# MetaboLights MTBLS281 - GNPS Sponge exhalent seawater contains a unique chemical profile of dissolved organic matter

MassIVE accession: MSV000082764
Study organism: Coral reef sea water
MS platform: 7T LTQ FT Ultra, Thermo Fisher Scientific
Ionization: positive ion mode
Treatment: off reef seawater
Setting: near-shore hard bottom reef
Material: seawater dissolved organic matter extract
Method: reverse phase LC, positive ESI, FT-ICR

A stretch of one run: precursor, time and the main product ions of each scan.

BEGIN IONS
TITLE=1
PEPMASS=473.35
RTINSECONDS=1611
355.2783 11
413.3418 100
415.0887 12
427.1694 11
429.1924 24
430.1366 10
431.2338 92
437.1932 13
455.1544 62
456.2027 27
END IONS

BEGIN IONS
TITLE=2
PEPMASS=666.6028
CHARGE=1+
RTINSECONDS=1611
336.1019 28
539.4252 43
586.3618 24
607.1974 25
621.1616 33
623.0750 56
630.2142 36
634.4029 27
648.3884 100
649.1978 45
END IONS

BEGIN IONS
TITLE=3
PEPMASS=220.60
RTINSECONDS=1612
174.1477 20
175.1390 21
177.0811 18
178.0818 35
178.9717 29
192.0952 31
202.0542 96
203.0842 100
204.0189 43
205.1408 20
END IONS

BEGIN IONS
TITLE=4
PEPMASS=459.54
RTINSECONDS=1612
331.2482 15
355.1384 13
398.9193 10
413.0862 10
415.0797 30
416.2728 30
423.2497 12
432.3656 16
441.2065 100
442.1958 52
END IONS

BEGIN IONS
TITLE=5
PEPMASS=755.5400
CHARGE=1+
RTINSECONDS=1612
355.2276 8
497.7342 9
572.3973 21
618.1975 10
675.1476 13
695.4648 66
696.2347 100
697.5967 13
711.2679 22
737.2255 21
END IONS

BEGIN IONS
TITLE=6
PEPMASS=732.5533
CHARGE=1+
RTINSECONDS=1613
285.9300 27
435.1156 21
476.2935 30
510.6547 22
606.0079 24
618.4958 28
652.3215 32
674.4433 26
688.2096 35
714.3758 100
END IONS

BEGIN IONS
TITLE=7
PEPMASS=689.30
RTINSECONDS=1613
355.1631 100
356.1897 26
357.2560 51
561.3196 34
631.5343 11
644.2063 10
645.2956 24
670.3812 16
670.8977 18
671.4033 46
END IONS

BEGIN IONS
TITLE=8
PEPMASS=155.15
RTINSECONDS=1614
72.8928 100
83.0668 1
94.9538 3
99.0142 1
113.0836 7
125.0425 3
127.0556 6
136.9720 13
138.0984 4
END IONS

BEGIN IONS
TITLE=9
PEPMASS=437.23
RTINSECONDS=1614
363.0867 15
378.1441 11
379.1872 10
391.1272 14
393.0767 24
401.1737 24
409.4704 10
418.3178 16
419.1747 100
420.1824 50
END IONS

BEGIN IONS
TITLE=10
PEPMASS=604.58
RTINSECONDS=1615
360.1606 18
476.2766 23
558.1360 20
559.1511 21
560.2093 58
567.7489 16
569.0905 25
576.3199 18
586.2028 100
587.2353 73
END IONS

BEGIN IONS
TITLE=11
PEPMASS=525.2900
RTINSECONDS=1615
355.1919 14
357.0887 14
465.3376 20
479.2147 19
480.2490 19
481.2592 48
482.2039 20
506.2151 15
507.1361 100
508.3282 25
END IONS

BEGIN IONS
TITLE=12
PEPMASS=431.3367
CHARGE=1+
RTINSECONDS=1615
371.0726 8
371.8969 5
385.2671 4
387.1798 11
388.1771 5
389.1994 3
395.1922 5
403.1342 5
413.2529 100
414.0650 21
END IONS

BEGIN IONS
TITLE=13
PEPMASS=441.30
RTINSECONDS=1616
373.0710 12
381.1434 8
383.1632 16
395.0850 21
397.1953 38
398.3203 10
405.1285 13
423.2002 100
424.1299 43
425.4361 8
END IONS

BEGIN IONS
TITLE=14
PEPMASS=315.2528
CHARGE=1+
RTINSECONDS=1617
185.0966 17
241.0618 100
259.0629 13
297.1521 3
END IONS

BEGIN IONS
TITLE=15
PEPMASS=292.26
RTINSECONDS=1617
219.1310 100
232.2009 7
233.0889 6
246.2078 11
247.1586 5
248.1309 6
249.1360 8
264.1535 11
274.0912 50
275.1415 22
END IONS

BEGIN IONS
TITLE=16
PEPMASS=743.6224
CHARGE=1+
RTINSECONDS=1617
444.0392 15
576.9163 26
635.4778 28
664.5518 21
684.2428 15
686.6409 34
700.0728 18
701.4056 21
726.3924 100
727.3276 43
END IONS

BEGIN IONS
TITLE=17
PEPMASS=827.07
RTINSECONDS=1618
399.2980 48
427.1485 50
515.0975 57
651.7322 46
652.5662 51
653.4908 52
765.2874 78
780.8398 49
808.3953 97
809.0309 100
END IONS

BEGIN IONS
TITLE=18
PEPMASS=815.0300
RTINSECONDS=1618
359.2033 33
468.9095 29
471.2730 57
625.5088 35
754.5295 90
756.5826 100
778.4391 40
796.4492 85
797.2313 37
798.7175 32
END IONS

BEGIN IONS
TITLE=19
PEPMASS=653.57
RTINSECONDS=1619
401.3692 27
486.1759 22
509.0368 20
509.6015 20
525.3331 53
593.3544 27
594.3597 25
610.1104 20
635.3112 100
636.2662 51
END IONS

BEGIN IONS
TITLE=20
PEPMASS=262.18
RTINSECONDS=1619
190.0988 11
202.0835 10
203.1448 11
216.0319 17
217.0808 12
220.0544 16
234.0644 15
244.1348 100
245.0876 19
247.1886 11
END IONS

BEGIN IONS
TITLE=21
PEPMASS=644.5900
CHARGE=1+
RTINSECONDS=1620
571.1735 23
583.4104 30
585.4647 21
600.4599 82
601.1934 37
609.3885 56
612.1802 22
613.0171 19
626.3554 100
627.3828 87
END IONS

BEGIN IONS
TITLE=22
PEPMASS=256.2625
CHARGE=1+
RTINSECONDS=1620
87.9867 49
101.9597 38
212.1488 24
214.1345 36
215.1756 24
228.1015 50
229.0754 46
238.1309 100
239.0061 42
241.1309 31
END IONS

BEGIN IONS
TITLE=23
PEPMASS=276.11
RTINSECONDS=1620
206.2186 11
216.1578 11
217.0472 16
218.1916 10
230.0230 19
232.0935 16
248.2305 17
257.1737 12
258.0704 100
259.0215 16
END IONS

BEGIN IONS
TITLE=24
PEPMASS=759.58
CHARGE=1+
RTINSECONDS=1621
354.9657 28
439.0529 25
458.1844 27
627.4196 26
631.6741 43
639.3720 43
701.5810 54
715.3746 27
723.4993 36
741.1410 100
END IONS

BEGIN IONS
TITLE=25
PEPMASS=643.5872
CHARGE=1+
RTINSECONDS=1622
355.3245 24
421.4655 13
539.7162 12
540.3521 16
599.2984 43
600.1749 27
613.3626 14
616.1645 21
625.1494 100
626.1560 31
END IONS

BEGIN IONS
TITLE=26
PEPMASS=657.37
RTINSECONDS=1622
357.4175 23
511.3234 15
597.2058 16
599.2975 18
612.2278 14
613.3407 25
614.3375 13
621.1731 17
628.4531 16
639.2935 100
END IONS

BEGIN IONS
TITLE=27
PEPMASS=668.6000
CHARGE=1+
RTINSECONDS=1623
540.2783 21
541.2893 54
609.1699 22
611.3427 15
625.2578 17
625.7866 15
632.1836 24
640.3917 15
650.2317 85
651.3154 100
END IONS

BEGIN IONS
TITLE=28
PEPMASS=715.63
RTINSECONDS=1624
305.3544 30
380.9688 26
587.3068 36
595.3219 47
597.2272 28
657.2357 55
671.3728 51
679.3702 37
697.2375 100
698.0126 37
END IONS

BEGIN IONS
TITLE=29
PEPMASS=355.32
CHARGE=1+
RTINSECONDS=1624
296.1680 13
311.0902 7
312.1877 6
313.1290 58
314.2273 100
327.1509 7
331.0469 17
332.0123 27
337.1065 26
338.1258 17
END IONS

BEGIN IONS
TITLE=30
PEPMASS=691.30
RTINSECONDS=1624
357.0843 100
461.2334 3
469.3604 3
545.2457 3
564.1165 3
623.2248 4
647.2726 4
655.3096 3
672.1843 8
673.3252 17
END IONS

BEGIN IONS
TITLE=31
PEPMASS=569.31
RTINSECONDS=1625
507.2709 2
508.2887 3
524.3068 2
525.2235 4
526.4034 2
533.2087 6
550.2573 5
551.1973 11
552.3527 4
569.3146 100
END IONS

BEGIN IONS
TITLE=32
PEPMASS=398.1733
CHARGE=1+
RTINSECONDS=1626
340.1242 11
352.2172 19
353.2405 11
354.2852 33
355.1814 21
362.1564 14
370.1143 22
379.2144 14
380.2115 100
381.1083 18
END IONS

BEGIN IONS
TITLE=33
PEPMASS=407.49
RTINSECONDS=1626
347.0702 15
348.1726 24
348.9012 18
363.1324 19
364.1981 22
365.2835 17
367.1593 52
389.0938 100
390.2222 54
391.1382 17
END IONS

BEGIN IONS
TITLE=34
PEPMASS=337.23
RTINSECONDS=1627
278.0993 10
291.1826 12
293.1878 15
294.1552 8
296.2574 10
301.1537 8
309.2303 17
310.0853 8
319.1465 100
320.1027 32
END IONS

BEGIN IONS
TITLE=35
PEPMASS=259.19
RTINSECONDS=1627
200.0115 9
201.0201 7
214.1711 7
216.0592 8
216.9799 10
218.0837 7
227.0431 6
231.0882 11
241.0765 100
242.0143 16
END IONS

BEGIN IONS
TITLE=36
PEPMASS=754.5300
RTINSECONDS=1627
498.5735 3
571.3171 17
626.6362 6
681.3080 3
694.8036 9
695.3436 100
710.6016 5
735.4032 4
736.2987 9
737.0930 6
END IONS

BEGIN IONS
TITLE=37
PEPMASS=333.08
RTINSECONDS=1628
271.1763 2
273.0875 2
287.0629 3
288.1875 4
289.1267 2
305.3019 2
314.1993 7
315.1356 12
316.1974 2
333.0821 100
END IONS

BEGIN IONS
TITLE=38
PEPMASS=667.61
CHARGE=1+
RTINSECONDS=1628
357.1610 29
488.3320 21
507.2943 18
563.4483 19
609.3092 34
623.3217 38
624.4961 18
649.1548 100
649.6980 30
650.3483 39
END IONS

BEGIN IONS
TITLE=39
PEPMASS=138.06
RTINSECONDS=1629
56.0444 9
68.9436 14
94.9349 5
95.9361 100
96.8545 75
109.0811 8
110.0198 64
111.0714 8
120.1047 34
120.9695 47
END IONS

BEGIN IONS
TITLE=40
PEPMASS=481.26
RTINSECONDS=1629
420.9834 25
435.2424 29
436.3033 22
437.1695 49
438.2044 23
445.2184 27
453.2787 19
462.2444 41
463.2146 100
464.2183 29
END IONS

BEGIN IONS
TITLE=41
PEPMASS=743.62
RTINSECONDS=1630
345.1626 23
357.2950 20
615.3869 40
663.4778 24
699.4997 31
707.3973 19
715.2394 33
716.5388 19
725.3547 100
726.1769 84
END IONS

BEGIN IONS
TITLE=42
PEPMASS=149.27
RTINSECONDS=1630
93.0351 11
94.0560 12
106.8926 56
120.8616 100
121.9380 11
126.0060 28
130.9932 16
132.0104 21
END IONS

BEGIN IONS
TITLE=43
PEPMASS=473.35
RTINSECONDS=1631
357.2814 15
411.2870 12
413.2551 99
415.2286 15
429.2599 16
430.1936 8
431.2383 100
437.1806 13
455.1892 52
456.2393 34
END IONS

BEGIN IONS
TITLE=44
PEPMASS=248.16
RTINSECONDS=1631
202.1483 12
203.1167 11
204.0715 14
205.1691 10
206.1216 18
207.2121 9
220.2184 22
230.1279 100
231.1035 21
233.0937 10
END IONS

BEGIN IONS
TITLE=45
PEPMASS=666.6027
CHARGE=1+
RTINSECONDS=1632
481.1796 32
504.9400 35
524.3243 30
539.2753 51
622.3430 70
623.4678 31
638.3203 47
647.7380 38
648.2944 100
649.3041 67
END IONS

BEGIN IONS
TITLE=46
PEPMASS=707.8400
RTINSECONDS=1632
359.1355 22
403.2291 26
646.4208 18
647.3733 36
663.1846 31
664.2852 20
671.2892 35
672.0944 21
689.1962 100
690.2129 77
END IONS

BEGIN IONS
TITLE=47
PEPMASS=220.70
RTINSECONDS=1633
163.1233 17
176.1267 30
177.1098 32
178.0566 27
179.0747 32
192.1252 21
193.0613 17
202.0968 98
203.0343 100
204.1349 43
END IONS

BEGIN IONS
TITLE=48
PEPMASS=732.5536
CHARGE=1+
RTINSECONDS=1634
358.2165 20
440.1902 23
444.2531 19
467.0324 19
476.3074 29
620.3438 19
659.4543 19
688.3958 25
696.3981 38
714.2872 100
END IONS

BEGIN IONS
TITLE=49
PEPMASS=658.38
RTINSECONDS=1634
570.4637 18
600.3981 14
612.6644 15
613.3980 17
614.3228 27
615.4070 29
630.4103 17
639.4584 25
640.3008 100
641.3498 42
END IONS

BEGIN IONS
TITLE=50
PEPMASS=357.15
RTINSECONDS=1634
313.1806 22
314.2388 16
315.1379 100
316.2454 15
329.1857 16
333.0219 25
338.2700 25
339.0652 64
340.0959 21
357.1511 48
END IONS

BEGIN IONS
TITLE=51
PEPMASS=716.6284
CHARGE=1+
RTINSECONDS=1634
531.0880 23
555.1312 23
566.9870 14
575.6783 31
580.8204 17
655.2192 17
673.0495 20
688.4436 19
698.3755 100
699.2419 19
END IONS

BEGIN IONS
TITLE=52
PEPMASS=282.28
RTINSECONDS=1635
135.0405 9
149.1196 11
163.1691 12
222.1523 11
236.1116 12
240.0835 8
247.2168 89
254.0786 16
264.1107 43
265.1753 100
END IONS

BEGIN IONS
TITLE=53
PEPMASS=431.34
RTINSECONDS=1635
301.0541 6
371.1185 7
372.9282 7
385.1778 8
386.2172 8
387.1548 16
389.2809 13
403.2499 13
413.2889 100
414.2161 26
END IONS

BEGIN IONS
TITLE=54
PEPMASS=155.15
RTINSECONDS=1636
72.9391 100
95.0095 2
96.0592 2
109.0032 1
111.9768 2
112.8685 4
127.1129 3
133.9863 1
137.0621 10
138.1038 4
END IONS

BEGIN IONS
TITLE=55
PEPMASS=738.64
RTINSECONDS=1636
413.3166 36
610.9827 43
666.3253 28
677.3339 25
692.3732 50
695.3051 37
697.3304 31
703.0775 29
711.2775 32
720.3202 100
END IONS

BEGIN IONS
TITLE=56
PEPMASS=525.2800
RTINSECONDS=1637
349.1594 2
398.2240 3
453.2838 4
465.2942 2
467.2690 2
481.2767 12
506.2659 4
507.1949 18
508.1707 8
525.2821 100
END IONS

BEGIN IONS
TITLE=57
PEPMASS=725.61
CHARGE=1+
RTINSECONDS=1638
357.0904 29
431.2860 100
449.1077 61
597.3834 47
649.3353 27
665.1698 27
667.0929 35
681.2081 52
707.3713 83
708.4814 32
END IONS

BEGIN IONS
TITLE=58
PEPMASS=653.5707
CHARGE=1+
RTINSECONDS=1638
383.3605 45
525.2933 72
526.1401 24
595.2927 21
607.2617 25
609.1763 38
610.3607 28
617.0678 53
635.2687 100
636.1949 62
END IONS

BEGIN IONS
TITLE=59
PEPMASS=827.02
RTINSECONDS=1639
463.1413 62
479.4105 63
492.4263 56
764.6132 47
782.4511 60
783.6678 48
791.2444 60
808.3397 51
809.3576 59
813.2330 100
END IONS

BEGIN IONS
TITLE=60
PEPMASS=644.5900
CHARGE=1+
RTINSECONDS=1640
363.0443 15
498.1632 16
517.3581 37
563.0665 16
584.1375 17
599.0980 26
601.4163 30
609.2472 16
626.4360 100
627.2840 22
END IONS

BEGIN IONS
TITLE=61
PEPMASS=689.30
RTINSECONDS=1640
357.1996 24
399.2087 21
561.2650 42
609.4655 98
620.8491 22
627.3308 22
644.1616 31
645.4950 27
670.5042 61
671.3271 100
END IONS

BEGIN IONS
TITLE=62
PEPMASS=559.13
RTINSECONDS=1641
431.0734 15
496.3023 14
500.2604 13
513.2781 12
514.0862 19
515.2057 20
523.3328 18
529.1830 11
540.1812 42
541.1558 100
END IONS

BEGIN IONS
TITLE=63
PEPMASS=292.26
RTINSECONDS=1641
219.1045 100
232.0890 11
233.0882 10
246.1651 13
247.1520 9
248.1576 14
250.1191 9
264.1208 10
274.1548 75
275.0835 26
END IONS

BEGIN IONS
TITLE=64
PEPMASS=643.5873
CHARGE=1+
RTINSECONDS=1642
385.1649 21
516.3804 22
557.2870 34
575.2204 19
599.2628 37
608.1970 19
615.2972 19
625.0103 62
625.5229 100
626.2106 62
END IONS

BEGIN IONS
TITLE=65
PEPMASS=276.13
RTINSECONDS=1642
216.0886 19
218.1203 15
230.1708 29
231.1153 15
232.1390 26
234.1443 15
248.1920 26
257.2260 18
258.1677 100
259.0748 24
END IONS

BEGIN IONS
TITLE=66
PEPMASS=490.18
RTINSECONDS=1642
345.1453 20
429.2863 33
444.0813 27
445.1502 34
446.1320 20
447.0402 21
462.2288 30
471.1761 94
472.1650 100
473.2301 41
END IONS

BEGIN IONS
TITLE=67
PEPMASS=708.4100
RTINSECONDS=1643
327.3626 29
496.2143 26
587.2498 34
606.9765 33
626.1036 24
663.4107 87
680.2250 25
690.3433 100
691.1357 32
691.6429 28
END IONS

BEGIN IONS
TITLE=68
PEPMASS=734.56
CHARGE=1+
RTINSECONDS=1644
397.3113 16
399.2234 100
400.2459 84
408.3751 22
487.5349 15
654.2115 14
690.4360 30
715.9772 23
716.7404 30
717.5653 17
END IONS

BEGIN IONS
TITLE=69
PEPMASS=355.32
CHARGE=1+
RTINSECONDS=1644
128.9713 3
275.0676 2
295.1896 8
296.1454 9
313.1789 100
314.1169 82
331.0294 28
332.0915 20
337.1967 7
338.0749 4
END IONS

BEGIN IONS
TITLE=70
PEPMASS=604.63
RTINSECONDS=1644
399.2690 14
485.4304 15
545.2432 20
557.6923 13
559.1309 37
561.2784 51
569.2532 21
577.3586 39
586.2701 100
587.1658 73
END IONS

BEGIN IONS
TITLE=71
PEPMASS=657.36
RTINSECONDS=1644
399.0393 28
525.1053 37
529.2386 27
585.3249 26
612.8648 35
613.3775 49
638.2917 67
638.8973 34
639.5529 85
640.3427 100
END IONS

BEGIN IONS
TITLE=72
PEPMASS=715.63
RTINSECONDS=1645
363.1941 22
512.4593 23
569.2769 20
587.2021 24
595.4359 26
657.2891 51
672.4032 21
679.0747 21
697.2775 100
698.3581 33
END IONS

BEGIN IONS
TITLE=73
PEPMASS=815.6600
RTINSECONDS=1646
471.3736 56
557.1870 42
625.2135 80
687.0682 33
711.3645 59
729.2529 67
757.4099 100
779.4155 48
797.2078 60
797.7861 48
END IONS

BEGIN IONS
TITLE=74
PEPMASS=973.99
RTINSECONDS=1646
519.0420 31
521.1678 27
644.4861 26
687.2870 45
749.3890 36
818.5519 27
845.0034 100
845.8665 53
863.6392 28
955.5794 54
END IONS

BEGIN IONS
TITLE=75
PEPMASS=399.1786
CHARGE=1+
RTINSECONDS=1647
311.1032 12
319.1905 32
339.1532 18
353.1413 18
354.1924 16
355.2046 28
356.1230 14
371.1728 30
381.1478 100
382.2223 28
END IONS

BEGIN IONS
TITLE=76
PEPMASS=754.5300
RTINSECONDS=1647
389.0707 4
400.0125 4
433.4572 4
442.4003 4
571.3938 17
627.2352 4
674.1680 4
695.3500 100
736.3334 5
737.3470 6
END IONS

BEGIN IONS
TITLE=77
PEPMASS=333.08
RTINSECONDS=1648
271.1269 16
286.1424 10
287.0919 19
288.1043 25
289.1441 21
290.1236 9
305.0719 21
314.1737 33
315.1530 100
316.0499 12
END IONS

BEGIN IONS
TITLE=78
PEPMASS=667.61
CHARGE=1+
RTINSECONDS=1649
357.2147 37
383.4135 24
480.3335 14
481.0072 100
579.4786 14
620.6289 15
623.3431 50
624.3119 24
649.2827 79
650.2376 30
END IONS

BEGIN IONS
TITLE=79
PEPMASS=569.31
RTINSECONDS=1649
509.3061 15
522.9626 19
524.2719 15
525.2255 62
526.3026 27
534.1099 17
541.2413 13
550.3353 36
551.2603 100
552.2516 45
END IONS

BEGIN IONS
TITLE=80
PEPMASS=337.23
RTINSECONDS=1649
277.2318 16
278.1525 23
291.1301 24
292.0825 16
295.2114 17
301.0267 14
309.1656 26
310.1069 15
319.1092 100
320.1769 39
END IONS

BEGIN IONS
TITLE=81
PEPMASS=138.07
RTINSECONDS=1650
80.0056 5
80.8925 5
82.0890 12
94.9896 7
95.9332 92
96.9054 100
109.8862 96
110.9776 23
120.0035 11
120.9926 38
END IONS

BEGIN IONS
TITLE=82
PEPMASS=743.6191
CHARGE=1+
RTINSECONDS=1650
333.1292 20
367.1553 23
453.3860 20
663.2336 30
664.3904 43
697.1033 20
699.3397 40
707.2275 21
725.3268 100
726.5316 20
END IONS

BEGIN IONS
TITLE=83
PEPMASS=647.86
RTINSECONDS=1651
415.2497 20
418.2067 18
461.5551 17
520.2498 49
603.0670 43
603.9792 25
611.5948 19
619.2344 31
629.2137 80
630.2113 100
END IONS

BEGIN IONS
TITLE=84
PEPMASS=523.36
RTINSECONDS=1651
211.1633 20
267.0982 22
465.2809 22
477.2226 19
479.2470 46
487.1956 27
495.2916 15
505.2164 100
506.1932 42
514.4072 22
END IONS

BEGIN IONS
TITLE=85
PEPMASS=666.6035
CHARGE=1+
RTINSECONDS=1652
521.2719 32
539.2835 45
602.4753 39
609.3860 23
610.1395 37
620.2405 25
623.2267 44
625.3015 42
648.2309 100
649.1931 56
END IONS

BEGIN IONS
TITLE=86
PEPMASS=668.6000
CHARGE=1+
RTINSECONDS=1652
540.3345 33
541.4293 24
597.3884 19
606.8115 21
609.2645 21
611.3339 17
623.4064 22
633.4890 27
650.4576 100
651.2090 46
END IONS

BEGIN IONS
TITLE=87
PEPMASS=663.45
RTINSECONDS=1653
357.1699 4
463.3622 5
495.1039 4
535.1956 9
536.2492 5
551.2435 49
607.2231 100
619.2773 7
645.1993 16
663.4456 11
END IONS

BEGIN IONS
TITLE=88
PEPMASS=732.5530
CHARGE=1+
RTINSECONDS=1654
377.2711 30
476.2641 100
486.1405 45
495.8176 37
496.4215 41
573.1894 27
672.2072 33
696.1647 27
713.8901 41
714.5001 73
END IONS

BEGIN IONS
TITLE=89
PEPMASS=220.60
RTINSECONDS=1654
162.0101 20
163.0074 19
173.9978 15
176.0487 22
178.0585 36
179.0330 24
192.0708 25
202.0959 88
203.1358 100
204.1039 35
END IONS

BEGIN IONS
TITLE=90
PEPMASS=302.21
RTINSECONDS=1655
242.1176 16
243.1921 19
256.0704 20
257.1698 14
258.0688 28
259.0854 13
260.0505 14
274.1884 28
284.0797 100
285.1215 44
END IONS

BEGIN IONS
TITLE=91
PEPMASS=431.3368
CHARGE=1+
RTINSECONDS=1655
371.2214 3
372.1692 6
373.1794 5
385.2317 5
385.9489 4
387.2308 19
388.1593 5
403.2145 9
413.2827 100
414.2254 19
END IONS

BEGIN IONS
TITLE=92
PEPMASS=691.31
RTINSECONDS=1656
357.1543 100
559.1641 6
563.1909 13
631.3960 4
645.4139 6
646.3311 6
647.4279 6
672.3860 22
673.3278 25
674.2267 5
END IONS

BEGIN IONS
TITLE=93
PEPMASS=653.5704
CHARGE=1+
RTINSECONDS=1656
383.0605 35
384.3413 25
526.2982 26
527.4978 33
597.3295 39
608.2041 26
611.3027 32
619.0928 31
636.3040 100
637.3725 70
END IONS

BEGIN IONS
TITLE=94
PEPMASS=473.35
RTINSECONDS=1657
413.2649 100
415.1345 14
427.0839 12
429.1926 25
430.2553 20
431.2071 79
437.2302 11
454.1009 13
455.1347 57
456.2180 25
END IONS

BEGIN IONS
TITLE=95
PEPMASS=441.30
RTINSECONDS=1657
368.1123 12
382.3021 18
396.3540 12
397.1858 34
398.2190 23
405.2029 18
413.1944 16
414.3171 16
423.1910 100
424.2370 55
END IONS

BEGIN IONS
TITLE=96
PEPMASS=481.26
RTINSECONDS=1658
420.2008 13
435.1605 12
436.2680 17
437.1239 38
438.3307 19
453.2462 15
454.0991 12
462.3073 58
463.2481 100
464.2118 30
END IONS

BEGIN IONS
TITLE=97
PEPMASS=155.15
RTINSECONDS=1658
69.8793 2
72.9146 100
111.9271 2
112.9672 5
126.9329 4
136.9528 8
138.0219 4
END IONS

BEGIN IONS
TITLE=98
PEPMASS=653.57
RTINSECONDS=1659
357.2643 25
383.2592 25
487.7375 30
525.3448 22
526.4150 25
549.2917 29
591.6127 22
609.2193 27
635.3242 100
636.4840 56
END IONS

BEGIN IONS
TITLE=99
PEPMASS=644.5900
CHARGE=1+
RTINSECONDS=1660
304.1821 13
484.1026 13
499.2912 14
524.9903 15
527.1843 13
600.3308 23
601.0128 44
608.0457 15
626.3546 100
627.1141 21
END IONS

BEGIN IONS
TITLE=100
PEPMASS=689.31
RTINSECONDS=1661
337.2310 31
498.3894 26
629.4177 42
643.1860 37
645.2271 33
645.8970 27
661.3705 39
670.4686 100
671.3333 77
671.8728 43
END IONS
